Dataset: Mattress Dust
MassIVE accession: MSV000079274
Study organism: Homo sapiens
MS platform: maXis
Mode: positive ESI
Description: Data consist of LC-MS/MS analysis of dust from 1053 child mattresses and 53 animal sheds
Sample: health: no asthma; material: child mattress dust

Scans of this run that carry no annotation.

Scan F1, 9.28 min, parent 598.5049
311.296 100
243.160 93
598.505 34
312.299 24
244.163 15
283.266 9
241.182 9
153.129 4
135.118 3
313.300 3
242.186 2
213.148 2

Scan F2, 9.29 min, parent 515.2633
515.262 100
142.938 10
395.312 7
435.306 3
396.320 3
411.313 2

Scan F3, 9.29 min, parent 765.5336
765.530 100
133.085 5

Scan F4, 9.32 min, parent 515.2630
515.262 100
142.940 11
239.150 6
133.085 6
177.113 6
435.303 4
395.310 4

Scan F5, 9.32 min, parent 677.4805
677.480 100
283.261 1

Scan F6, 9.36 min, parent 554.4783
199.134 100
311.295 99
554.478 32
312.298 21
200.137 13
109.102 4
313.300 3

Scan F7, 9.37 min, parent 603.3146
603.314 100
483.364 7
484.370 3
523.357 2
545.403 2

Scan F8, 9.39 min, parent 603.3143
603.315 100
483.364 10
523.363 3
545.408 3
355.075 2

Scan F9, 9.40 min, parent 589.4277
589.429 100

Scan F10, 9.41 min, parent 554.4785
311.295 100
199.134 97
554.478 29
312.298 22
200.137 10
109.101 4
313.301 3

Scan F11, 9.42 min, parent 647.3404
647.341 100
527.393 4
528.398 2

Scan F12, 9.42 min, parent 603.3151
603.313 100
483.365 9
599.879 5
355.068 3

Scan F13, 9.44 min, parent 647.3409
647.341 100
527.391 4
528.391 3
567.375 2
133.084 1

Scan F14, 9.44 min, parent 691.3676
691.367 100
367.190 4
571.412 4

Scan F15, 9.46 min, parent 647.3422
647.342 100
527.392 6
567.378 2
528.391 2

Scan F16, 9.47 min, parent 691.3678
691.367 100
571.416 3
309.282 1
591.438 1

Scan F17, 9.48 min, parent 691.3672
691.366 100
571.420 4
133.086 2
572.415 1

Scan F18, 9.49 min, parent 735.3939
735.392 100
635.457 4
634.450 2
184.072 2
383.273 2

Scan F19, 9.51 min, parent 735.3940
735.391 100
635.457 2
616.444 2
633.444 2
615.445 1
634.454 1

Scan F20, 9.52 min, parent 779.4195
779.418 100
678.476 5
679.486 4
369.297 3
677.481 2
659.465 2
184.072 2
680.490 2

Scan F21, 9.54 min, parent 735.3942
735.391 100
615.442 3
634.464 3
184.074 3
635.457 2
633.459 2
379.283 1

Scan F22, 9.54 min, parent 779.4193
779.420 100
678.489 5
369.298 4
184.074 3
679.489 3
659.476 2
680.485 2

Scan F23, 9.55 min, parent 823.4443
823.444 100
722.510 4
703.493 4
133.086 3
723.508 3
369.300 3

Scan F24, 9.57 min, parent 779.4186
779.419 100
369.298 9
184.074 3
679.489 3
678.487 3
133.086 2
370.304 2

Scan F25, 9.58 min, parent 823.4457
823.445 100
722.509 7
721.505 3
133.085 3

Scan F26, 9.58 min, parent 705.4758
705.476 100

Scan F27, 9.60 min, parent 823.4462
823.446 100
722.509 8
325.274 5

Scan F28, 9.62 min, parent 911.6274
911.630 100
453.321 16

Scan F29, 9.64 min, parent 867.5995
867.599 100
355.063 2

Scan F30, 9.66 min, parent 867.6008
867.599 100
133.087 3

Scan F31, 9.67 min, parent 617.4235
617.421 100
615.403 3

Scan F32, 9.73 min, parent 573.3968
573.397 100
571.376 3

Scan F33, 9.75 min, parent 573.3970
573.396 100
572.468 5

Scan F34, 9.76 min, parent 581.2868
311.294 100
227.164 96
228.168 20
312.298 19
581.287 12
135.045 6

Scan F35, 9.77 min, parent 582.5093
311.295 100
227.165 83
582.508 36
312.299 24
228.167 14
283.263 2

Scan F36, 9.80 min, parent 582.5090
227.165 100
311.295 95
582.508 34
312.297 29
228.168 17
512.219 7
511.209 5
229.169 4

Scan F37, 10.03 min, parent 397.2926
397.292 100
311.294 10

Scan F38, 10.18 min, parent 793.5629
793.562 100
184.074 5

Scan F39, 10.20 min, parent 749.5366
749.538 100
408.341 5

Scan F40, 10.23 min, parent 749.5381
749.538 100
749.410 9

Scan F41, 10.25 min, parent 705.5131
705.512 100
184.072 4

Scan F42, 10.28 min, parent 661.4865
661.487 100
661.354 12

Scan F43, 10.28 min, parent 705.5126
705.513 100
184.072 5

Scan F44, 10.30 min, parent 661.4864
661.487 100
133.088 2

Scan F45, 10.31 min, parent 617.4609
617.460 100

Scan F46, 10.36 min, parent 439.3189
439.317 100

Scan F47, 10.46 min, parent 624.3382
624.336 100
161.098 70
467.221 61
317.153 47
255.234 37
199.040 34
291.099 31
283.264 29
135.047 29
311.295 28
269.213 25
297.243 24
329.175 20
318.156 17

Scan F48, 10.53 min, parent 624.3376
624.338 100
291.101 95
135.045 91
467.220 50
283.264 46
468.219 42
622.026 34
225.087 34
255.232 30
311.296 30
297.241 24
455.249 20
317.146 19
355.218 19

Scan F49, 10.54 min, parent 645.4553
645.456 100
269.114 6
135.045 6
283.264 6

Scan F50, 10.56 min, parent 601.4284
601.430 100
189.056 27
135.045 23
321.149 16
161.096 7
322.149 6
190.057 5
269.116 4
136.049 4

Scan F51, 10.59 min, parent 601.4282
189.055 100
601.427 92
321.149 35
161.097 22
190.058 15
135.043 10
147.118 9
322.155 9
161.060 7
281.151 6
255.230 5
253.158 5
282.156 4

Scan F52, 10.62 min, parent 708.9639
708.964 100
309.281 13
166.092 10
377.217 7
311.293 7
706.596 6

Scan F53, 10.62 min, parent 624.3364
624.337 100
511.207 71
512.214 32
622.498 19
493.203 13
283.261 11
622.027 9
311.293 8
255.098 7
297.242 7

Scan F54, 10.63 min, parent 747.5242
747.521 100
184.071 6
311.294 6

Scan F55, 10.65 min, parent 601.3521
215.107 100
295.097 65
256.110 60
135.044 42
216.108 18
257.116 12
296.098 12
161.098 12
189.053 9
471.217 8
599.443 8
159.042 6
121.063 5
136.048 5

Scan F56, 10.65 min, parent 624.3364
624.336 100
511.208 88
512.212 32
283.264 22
311.299 12
622.398 11

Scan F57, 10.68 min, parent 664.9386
664.938 100
297.278 13
144.076 10
177.112 9
133.088 8
311.290 6

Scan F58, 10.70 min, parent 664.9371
664.938 100
297.276 13
144.079 7
661.483 7
283.264 6
309.284 6
311.291 5

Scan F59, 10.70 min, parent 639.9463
311.295 100
133.086 77
144.077 71
188.101 54
283.259 41
333.187 38
377.211 37
166.090 34
177.114 34
221.135 24

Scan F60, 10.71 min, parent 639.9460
133.086 100
144.078 98
177.112 54
311.298 44
166.089 42
421.238 32
117.091 30
283.227 30
253.215 29
377.218 29
283.264 29
312.293 28
188.103 26
309.278 24
